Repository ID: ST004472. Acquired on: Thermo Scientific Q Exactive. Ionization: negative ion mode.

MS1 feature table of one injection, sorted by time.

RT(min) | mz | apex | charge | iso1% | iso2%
13.49 | 170.046 | 3.0e5 | - | - | -
13.49 | 195.077 | 1.2e5 | - | - | -
13.50 | 212.093 | 8.2e5 | 1 | 11 | -
13.50 | 118.093 | 2.2e5 | - | - | -
13.50 | 230.039 | 1.7e5 | - | - | -
13.50 | 286.102 | 1.5e5 | - | - | -
13.50 | 410.563 | 1.5e5 | - | - | -
13.50 | 316.140 | 1.4e5 | - | - | -
13.50 | 275.113 | 1.3e5 | - | - | -
13.50 | 286.124 | 1.2e5 | - | - | -
13.52 | 784.149 | 5.7e5 | 1 | 31 | 6
13.52 | 256.082 | 4.8e5 | 1 | 14 | -
13.52 | 92.975 | 4.1e5 | - | - | -
13.52 | 99.009 | 3.2e5 | - | - | -
13.52 | 138.970 | 2.0e5 | - | - | -
13.52 | 208.057 | 1.9e5 | - | - | -
13.52 | 135.030 | 1.8e5 | - | - | -
13.52 | 302.124 | 1.7e5 | - | - | -
13.52 | 79.957 | 1.4e5 | - | - | -
13.52 | 189.088 | 1.2e5 | - | - | -
13.52 | 125.900 | 1.0e5 | - | - | -
13.52 | 193.065 | 1.0e5 | - | - | -
13.55 | 288.109 | 8.4e5 | 1 | 13 | -
13.55 | 250.992 | 3.9e5 | - | - | -
13.55 | 347.103 | 3.7e5 | 1 | 12 | -
13.55 | 174.040 | 3.5e5 | - | - | -
13.55 | 313.113 | 3.0e5 | - | - | -
13.55 | 103.040 | 2.7e5 | - | - | -
13.55 | 231.062 | 2.3e5 | - | - | -
13.55 | 290.124 | 2.1e5 | - | - | -
13.55 | 85.029 | 1.6e5 | - | - | -
13.55 | 259.057 | 1.6e5 | - | - | -
13.55 | 251.003 | 1.5e5 | - | - | -
13.55 | 122.976 | 1.4e5 | - | - | -
13.55 | 116.035 | 1.3e5 | - | - | -
13.55 | 167.043 | 1.1e5 | - | - | -
13.55 | 156.030 | 1.0e5 | - | - | -
13.57 | 87.009 | 8.8e5 | 1 | 3 | -
13.57 | 664.116 | 6.3e5 | 1 | 28 | -
13.57 | 145.005 | 4.3e5 | 1 | 13 | -
13.57 | 227.065 | 4.1e5 | - | - | -
13.57 | 145.116 | 3.4e5 | - | - | -
13.57 | 146.059 | 2.6e5 | - | - | -
13.57 | 177.040 | 2.5e5 | - | - | -
13.57 | 74.004 | 2.3e5 | - | - | -
13.57 | 74.044 | 2.2e5 | - | - | -
13.57 | 336.050 | 2.1e5 | - | - | -
13.57 | 130.998 | 2.0e5 | - | - | -
13.57 | 457.070 | 1.9e5 | - | - | -
13.57 | 286.050 | 1.8e5 | - | - | -
13.57 | 125.035 | 1.7e5 | - | - | -
13.57 | 94.972 | 1.6e5 | - | - | -
13.57 | 324.050 | 1.4e5 | - | - | -
13.57 | 291.131 | 1.3e5 | - | - | -
13.57 | 332.135 | 1.3e5 | - | - | -
13.57 | 376.136 | 1.0e5 | - | - | -
13.60 | 75.028 | 3.1e5 | - | - | -
13.60 | 471.082 | 2.6e5 | - | - | -
13.60 | 101.072 | 2.4e5 | - | - | -
13.60 | 191.019 | 2.0e5 | - | - | -
13.60 | 165.945 | 2.0e5 | - | - | -
13.60 | 258.073 | 1.7e5 | - | - | -
13.60 | 229.012 | 1.5e5 | - | - | -
13.60 | 555.977 | 1.4e5 | - | - | -
13.60 | 249.055 | 1.3e5 | - | - | -
13.60 | 160.025 | 1.3e5 | - | - | -
13.60 | 159.030 | 1.1e5 | - | - | -
13.63 | 244.113 | 8.8e5 | - | - | -
13.63 | 145.007 | 3.9e5 | - | - | -
13.63 | 145.119 | 3.6e5 | - | - | -
13.63 | 262.093 | 3.4e5 | - | - | -
13.63 | 438.082 | 2.6e5 | 1 | 17 | -
13.63 | 235.991 | 2.6e5 | - | - | -
13.63 | 74.004 | 2.0e5 | - | - | -
13.63 | 74.045 | 1.9e5 | - | - | -
13.63 | 808.117 | 1.6e5 | - | - | -
13.63 | 260.070 | 1.4e5 | - | - | -
13.63 | 383.114 | 1.3e5 | - | - | -
13.63 | 459.086 | 1.3e5 | - | - | -
13.63 | 314.966 | 1.3e5 | - | - | -
13.63 | 166.084 | 1.2e5 | - | - | -
13.63 | 205.071 | 1.2e5 | - | - | -
13.65 | 394.135 | 4.6e5 | - | - | -
13.65 | 306.253 | 4.3e5 | - | - | -
13.65 | 635.143 | 3.6e5 | 1 | 25 | -
13.65 | 337.058 | 2.4e5 | - | - | -
13.65 | 382.100 | 2.0e5 | - | - | -
13.65 | 611.144 | 2.0e5 | - | - | -
13.65 | 260.058 | 1.8e5 | - | - | -
13.68 | 386.033 | 7.7e5 | - | - | -
13.68 | 308.992 | 4.9e5 | - | - | -
13.68 | 279.034 | 3.7e5 | - | - | -
13.68 | 288.066 | 2.8e5 | - | - | -
13.68 | 245.046 | 2.4e5 | - | - | -
13.68 | 315.081 | 1.8e5 | - | - | -
13.68 | 254.078 | 1.7e5 | - | - | -
13.68 | 475.111 | 1.5e5 | - | - | -
13.68 | 267.072 | 1.4e5 | - | - | -
13.68 | 293.099 | 1.3e5 | - | - | -
13.68 | 280.013 | 1.3e5 | - | - | -
13.68 | 254.991 | 1.2e5 | - | - | -
13.68 | 127.989 | 1.2e5 | - | - | -
13.68 | 102.023 | 1.2e5 | - | - | -
13.68 | 114.964 | 1.0e5 | - | - | -
13.68 | 143.046 | 1.0e5 | - | - | -
13.71 | 72.993 | 6.0e5 | - | - | -
13.71 | 275.022 | 5.4e5 | - | - | -
13.71 | 403.148 | 4.8e5 | - | - | -
13.71 | 168.027 | 4.1e5 | - | - | -
13.71 | 147.043 | 3.3e5 | - | - | -
13.71 | 521.132 | 3.2e5 | - | - | -
13.71 | 563.179 | 2.7e5 | - | - | -
13.71 | 228.049 | 2.2e5 | - | - | -
13.71 | 766.108 | 1.5e5 | - | - | -
13.71 | 143.071 | 1.3e5 | - | - | -
13.71 | 228.036 | 1.3e5 | - | - | -
13.71 | 115.042 | 1.2e5 | - | - | -
13.71 | 233.154 | 1.0e5 | - | - | -
13.71 | 218.103 | 1.0e5 | - | - | -
13.74 | 382.550 | 8.1e5 | 2 | 28 | -
13.74 | 146.103 | 6.0e5 | - | - | -
13.74 | 331.055 | 3.2e5 | - | - | -
13.74 | 361.138 | 2.5e5 | - | - | -
13.74 | 129.067 | 2.0e5 | - | - | -
13.74 | 491.085 | 1.9e5 | - | - | -
13.74 | 226.102 | 1.1e5 | - | - | -
13.74 | 186.038 | 1.1e5 | - | - | -
13.76 | 289.044 | 2.5e5 | - | - | -
13.76 | 292.072 | 2.1e5 | - | - | -
13.76 | 563.123 | 2.0e5 | - | - | -
13.80 | 440.132 | 8.8e5 | 1 | 23 | -
13.80 | 414.093 | 6.0e5 | - | - | -
13.80 | 244.023 | 5.5e5 | - | - | -
13.80 | 104.069 | 2.4e5 | - | - | -
13.80 | 276.108 | 2.1e5 | - | - | -
13.80 | 142.051 | 1.7e5 | - | - | -
13.80 | 214.147 | 1.7e5 | - | - | -
13.80 | 401.528 | 1.2e5 | - | - | -
13.83 | 281.978 | 7.0e5 | - | - | -
13.83 | 120.012 | 4.6e5 | - | - | -
13.83 | 198.017 | 4.3e5 | - | - | -
13.83 | 243.038 | 3.7e5 | - | - | -
13.83 | 442.009 | 2.6e5 | 1 | 20 | -
13.83 | 130.051 | 2.1e5 | - | - | -
13.83 | 335.065 | 1.5e5 | - | - | -
13.83 | 336.050 | 1.5e5 | - | - | -
13.83 | 379.955 | 1.4e5 | - | - | -
13.83 | 478.088 | 1.4e5 | - | - | -
13.83 | 106.039 | 1.3e5 | - | - | -
13.83 | 152.995 | 1.2e5 | - | - | -
13.83 | 145.098 | 1.2e5 | - | - | -
13.83 | 96.976 | 1.1e5 | - | - | -
13.83 | 173.004 | 1.1e5 | - | - | -
13.83 | 203.067 | 1.1e5 | - | - | -
13.83 | 230.007 | 1.1e5 | - | - | -
13.83 | 342.016 | 1.0e5 | - | - | -
13.83 | 140.012 | 1.0e5 | - | - | -
13.85 | 247.033 | 6.6e5 | - | - | -
13.85 | 281.107 | 4.9e5 | 1 | 14 | -
13.85 | 381.988 | 4.7e5 | 1 | 12 | 17
13.85 | 224.165 | 4.2e5 | - | - | -
13.85 | 261.049 | 3.6e5 | - | - | -
13.85 | 112.937 | 3.1e5 | - | - | -
13.85 | 410.002 | 2.8e5 | - | - | -
13.85 | 353.077 | 2.4e5 | - | - | -
13.85 | 204.986 | 2.3e5 | - | - | -
13.85 | 104.070 | 2.1e5 | - | - | -
13.85 | 154.001 | 1.9e5 | - | - | -
13.85 | 297.060 | 1.9e5 | - | - | -
13.85 | 295.994 | 1.6e5 | - | - | -
13.85 | 288.060 | 1.4e5 | - | - | -
13.85 | 258.038 | 1.4e5 | - | - | -
13.85 | 239.968 | 1.2e5 | - | - | -
13.89 | 272.065 | 8.4e5 | 1 | 11 | -
13.89 | 267.963 | 4.4e5 | - | - | -
13.89 | 370.042 | 4.0e5 | - | - | -
13.89 | 457.020 | 3.6e5 | - | - | -
13.89 | 304.115 | 3.6e5 | - | - | -
13.89 | 268.947 | 2.2e5 | - | - | -
13.89 | 299.989 | 2.1e5 | - | - | -
13.89 | 479.965 | 2.0e5 | - | - | -
13.89 | 337.945 | 1.9e5 | - | - | -
13.89 | 379.144 | 1.7e5 | - | - | -
13.89 | 495.943 | 1.5e5 | - | - | -
13.89 | 365.940 | 1.5e5 | - | - | -
13.89 | 554.997 | 1.3e5 | - | - | -
13.89 | 168.066 | 1.1e5 | - | - | -
13.89 | 577.942 | 1.1e5 | - | - | -
13.89 | 468.019 | 1.1e5 | - | - | -
13.91 | 644.030 | 7.8e5 | 1 | 18 | 8
13.91 | 159.965 | 3.7e5 | - | - | -
13.91 | 172.001 | 3.6e5 | - | - | -
13.91 | 397.966 | 2.2e5 | - | - | -
13.91 | 742.006 | 1.9e5 | - | - | -
13.91 | 342.070 | 1.9e5 | - | - | -
13.91 | 779.962 | 1.5e5 | - | - | -
13.91 | 289.995 | 1.4e5 | - | - | -
13.91 | 254.837 | 1.3e5 | - | - | -
13.91 | 330.898 | 1.2e5 | - | - | -
13.91 | 215.015 | 1.1e5 | - | - | -
13.91 | 681.985 | 1.0e5 | - | - | -
13.94 | 134.943 | 6.8e5 | - | - | -
13.94 | 252.039 | 5.0e5 | - | - | -
13.94 | 648.853 | 3.5e5 | - | - | -
13.94 | 110.985 | 3.1e5 | - | - | -
13.94 | 646.875 | 3.0e5 | - | - | -
13.94 | 302.533 | 3.0e5 | - | - | -
13.94 | 97.977 | 2.5e5 | - | - | -
13.94 | 299.002 | 2.2e5 | - | - | -
13.94 | 688.813 | 2.2e5 | - | - | -
13.94 | 784.787 | 2.1e5 | - | - | -
13.94 | 160.993 | 2.1e5 | - | - | -
13.94 | 650.853 | 1.8e5 | - | - | -
13.94 | 356.940 | 1.8e5 | - | - | -
13.94 | 328.900 | 1.7e5 | - | - | -
13.94 | 208.962 | 1.6e5 | - | - | -
13.94 | 352.213 | 1.3e5 | - | - | -
13.94 | 590.812 | 1.3e5 | - | - | -
13.94 | 356.922 | 1.3e5 | - | - | -
13.94 | 388.911 | 1.2e5 | - | - | -
13.94 | 338.929 | 1.1e5 | - | - | -
13.94 | 230.923 | 1.1e5 | - | - | -
13.94 | 95.025 | 1.0e5 | - | - | -
13.97 | 506.887 | 8.4e5 | 1 | 16 | 47
13.97 | 550.877 | 6.5e5 | 1 | 14 | 38
13.97 | 588.833 | 6.1e5 | - | - | -
13.97 | 212.957 | 6.0e5 | - | - | -
13.97 | 354.925 | 5.4e5 | - | - | -
13.97 | 686.810 | 4.8e5 | - | - | -
13.97 | 492.855 | 3.1e5 | - | - | -
13.97 | 590.832 | 3.0e5 | - | - | -
13.97 | 143.970 | 2.7e5 | - | - | -
13.97 | 350.869 | 2.6e5 | - | - | -
13.97 | 396.979 | 1.6e5 | - | - | -
13.97 | 448.846 | 1.5e5 | - | - | -
13.97 | 604.864 | 1.3e5 | - | - | -
13.97 | 542.009 | 1.3e5 | - | - | -
13.97 | 454.918 | 1.2e5 | - | - | -
13.97 | 412.907 | 1.0e5 | - | - | -
13.99 | 332.867 | 8.8e5 | - | - | -
13.99 | 137.996 | 5.6e5 | - | - | -
13.99 | 256.947 | 3.9e5 | - | - | -
13.99 | 252.892 | 3.6e5 | - | - | -
13.99 | 526.823 | 3.5e5 | - | - | -
13.99 | 444.032 | 3.0e5 | - | - | -
13.99 | 484.813 | 2.6e5 | - | - | -
13.99 | 613.139 | 2.5e5 | - | - | -
13.99 | 394.859 | 2.5e5 | - | - | -
13.99 | 160.949 | 2.2e5 | - | - | -
13.99 | 492.836 | 1.9e5 | - | - | -
13.99 | 184.092 | 1.7e5 | - | - | -
13.99 | 296.882 | 1.5e5 | - | - | -
13.99 | 334.838 | 1.4e5 | - | - | -
13.99 | 651.095 | 1.4e5 | - | - | -
13.99 | 454.880 | 1.1e5 | - | - | -
14.02 | 232.884 | 5.0e5 | - | - | -
14.02 | 308.795 | 5.0e5 | - | - | -
14.02 | 430.844 | 4.2e5 | - | - | -
14.02 | 98.964 | 3.9e5 | - | - | -
14.02 | 97.959 | 3.8e5 | - | - | -
14.02 | 134.916 | 3.2e5 | - | - | -
14.02 | 234.891 | 3.1e5 | - | - | -
14.02 | 386.836 | 2.6e5 | - | - | -
14.02 | 196.935 | 2.1e5 | - | - | -
14.02 | 288.859 | 1.9e5 | - | - | -
14.02 | 79.957 | 1.8e5 | - | - | -
14.02 | 192.957 | 1.6e5 | - | - | -
14.02 | 116.959 | 1.1e5 | - | - | -
14.02 | 228.118 | 1.1e5 | - | - | -
14.06 | 93.046 | 5.9e5 | - | - | -
14.06 | 171.006 | 5.3e5 | - | - | -
14.06 | 110.072 | 3.7e5 | - | - | -
14.06 | 120.012 | 3.6e5 | - | - | -
14.06 | 578.009 | 3.3e5 | - | - | -
14.06 | 308.072 | 2.3e5 | - | - | -
14.06 | 137.035 | 2.3e5 | - | - | -
14.06 | 155.059 | 2.0e5 | - | - | -
14.06 | 274.177 | 1.9e5 | - | - | -
14.06 | 174.016 | 1.8e5 | - | - | -
14.06 | 135.023 | 1.6e5 | - | - | -
14.06 | 532.924 | 1.3e5 | - | - | -
14.06 | 124.007 | 1.3e5 | - | - | -
14.06 | 287.099 | 1.2e5 | - | - | -
14.06 | 129.019 | 1.1e5 | - | - | -
14.08 | 323.028 | 8.8e5 | - | - | -
14.08 | 328.058 | 8.2e5 | - | - | -
14.08 | 540.053 | 8.0e5 | - | - | -
14.08 | 392.937 | 7.8e5 | - | - | -
14.08 | 434.947 | 6.4e5 | - | - | -
14.08 | 300.049 | 6.1e5 | - | - | -
14.08 | 571.067 | 5.6e5 | - | - | -
14.08 | 376.906 | 4.8e5 | - | - | -
14.08 | 196.994 | 3.8e5 | - | - | -
14.08 | 252.486 | 3.6e5 | - | - | -
14.08 | 304.061 | 3.0e5 | - | - | -
14.08 | 242.070 | 2.2e5 | - | - | -
14.08 | 568.057 | 2.1e5 | - | - | -
14.08 | 490.914 | 2.1e5 | - | - | -
14.08 | 99.926 | 2.0e5 | - | - | -
14.08 | 115.920 | 1.4e5 | - | - | -
14.08 | 119.976 | 1.4e5 | - | - | -
14.08 | 172.957 | 1.3e5 | - | - | -
14.08 | 398.025 | 1.3e5 | - | - | -
14.08 | 174.934 | 1.0e5 | - | - | -
14.11 | 338.066 | 8.5e5 | - | - | -
14.11 | 298.922 | 7.3e5 | - | - | -
14.11 | 587.029 | 6.8e5 | - | - | -
14.11 | 360.932 | 5.9e5 | - | - | -
14.11 | 284.098 | 4.0e5 | - | - | -
14.11 | 474.940 | 3.8e5 | - | - | -
14.11 | 516.950 | 2.6e5 | - | - | -
14.11 | 215.033 | 2.6e5 | - | - | -
14.11 | 380.925 | 2.2e5 | - | - | -
14.11 | 376.043 | 2.1e5 | - | - | -
14.11 | 378.958 | 1.5e5 | - | - | -
14.11 | 76.970 | 1.4e5 | - | - | -
14.11 | 239.016 | 1.3e5 | - | - | -
14.13 | 337.082 | 8.1e5 | - | - | -
14.13 | 458.966 | 7.9e5 | - | - | -
14.13 | 134.047 | 5.5e5 | - | - | -
14.13 | 524.937 | 5.5e5 | - | - | -
14.13 | 282.948 | 5.3e5 | - | - | -
14.13 | 180.037 | 4.7e5 | - | - | -
14.13 | 442.935 | 3.8e5 | - | - | -
14.13 | 826.107 | 3.1e5 | - | - | -
14.13 | 360.048 | 2.9e5 | - | - | -
14.13 | 540.969 | 2.5e5 | - | - | -
14.13 | 261.059 | 2.4e5 | - | - | -
14.13 | 166.983 | 2.3e5 | - | - | -
14.13 | 384.950 | 2.3e5 | - | - | -
14.13 | 382.029 | 2.2e5 | - | - | -
14.13 | 669.032 | 2.2e5 | - | - | -
14.13 | 302.947 | 2.2e5 | - | - | -
14.13 | 466.953 | 2.1e5 | - | - | -
14.13 | 125.024 | 2.0e5 | - | - | -
14.13 | 227.064 | 2.0e5 | - | - | -
14.13 | 236.015 | 1.7e5 | - | - | -
14.13 | 176.044 | 1.6e5 | - | - | -
14.13 | 502.975 | 1.3e5 | - | - | -
14.13 | 117.001 | 1.1e5 | - | - | -
14.15 | 236.065 | 8.2e5 | - | - | -
14.15 | 333.059 | 7.3e5 | - | - | -
14.15 | 120.016 | 5.4e5 | - | - | -
14.15 | 606.940 | 5.0e5 | - | - | -
14.15 | 688.944 | 4.6e5 | - | - | -
14.15 | 359.064 | 4.3e5 | - | - | -
14.15 | 197.048 | 3.4e5 | - | - | -
14.15 | 156.028 | 2.8e5 | - | - | -
14.15 | 410.061 | 2.8e5 | - | - | -
14.15 | 598.953 | 2.5e5 | - | - | -
14.15 | 364.951 | 2.2e5 | - | - | -
14.15 | 318.068 | 2.2e5 | - | - | -
14.15 | 176.983 | 2.1e5 | - | - | -
14.15 | 282.057 | 2.1e5 | - | - | -
14.15 | 258.047 | 2.0e5 | - | - | -
14.15 | 441.067 | 1.9e5 | - | - | -
14.15 | 415.062 | 1.9e5 | - | - | -
14.15 | 204.970 | 1.7e5 | - | - | -
14.15 | 319.089 | 1.6e5 | - | - | -
14.15 | 584.958 | 1.4e5 | - | - | -
14.15 | 267.090 | 1.4e5 | - | - | -
14.15 | 508.024 | 1.2e5 | - | - | -
14.15 | 168.027 | 1.2e5 | - | - | -
14.15 | 448.019 | 1.2e5 | - | - | -
14.17 | 582.979 | 8.7e5 | 1 | 18 | -
14.17 | 368.976 | 4.4e5 | - | - | -
14.17 | 530.006 | 4.0e5 | - | - | -
14.17 | 275.125 | 3.8e5 | - | - | -
14.17 | 286.973 | 3.3e5 | - | - | -
14.17 | 548.956 | 2.5e5 | - | - | -
14.17 | 137.027 | 2.2e5 | - | - | -
14.17 | 236.999 | 2.1e5 | - | - | -
14.17 | 265.017 | 1.9e5 | - | - | -
14.17 | 400.071 | 1.7e5 | - | - | -
14.19 | 413.170 | 7.1e5 | - | - | -
14.19 | 448.003 | 6.5e5 | - | - | -
14.19 | 601.008 | 4.4e5 | - | - | -
14.19 | 622.990 | 3.9e5 | - | - | -
14.19 | 568.986 | 3.8e5 | - | - | -
14.19 | 579.026 | 3.6e5 | - | - | -
14.19 | 770.947 | 3.3e5 | - | - | -
14.19 | 630.959 | 3.2e5 | - | - | -
14.19 | 712.962 | 3.2e5 | - | - | -
14.19 | 696.930 | 2.7e5 | - | - | -
14.19 | 852.949 | 2.5e5 | - | - | -
14.19 | 297.107 | 2.4e5 | - | - | -
14.19 | 310.991 | 2.3e5 | - | - | -
14.21 | 300.001 | 6.4e5 | - | - | -
14.21 | 532.982 | 6.1e5 | - | - | -
14.21 | 746.985 | 5.2e5 | - | - | -
14.21 | 122.022 | 5.2e5 | - | - | -
14.21 | 696.988 | 5.2e5 | - | - | -
14.21 | 82.003 | 4.7e5 | - | - | -
14.21 | 606.997 | 4.1e5 | - | - | -
14.21 | 435.152 | 3.8e5 | - | - | -
14.21 | 733.012 | 3.3e5 | - | - | -
14.21 | 658.975 | 2.5e5 | - | - | -
14.21 | 758.966 | 2.1e5 | - | - | -
14.21 | 157.011 | 1.9e5 | - | - | -
14.21 | 117.928 | 1.9e5 | - | - | -
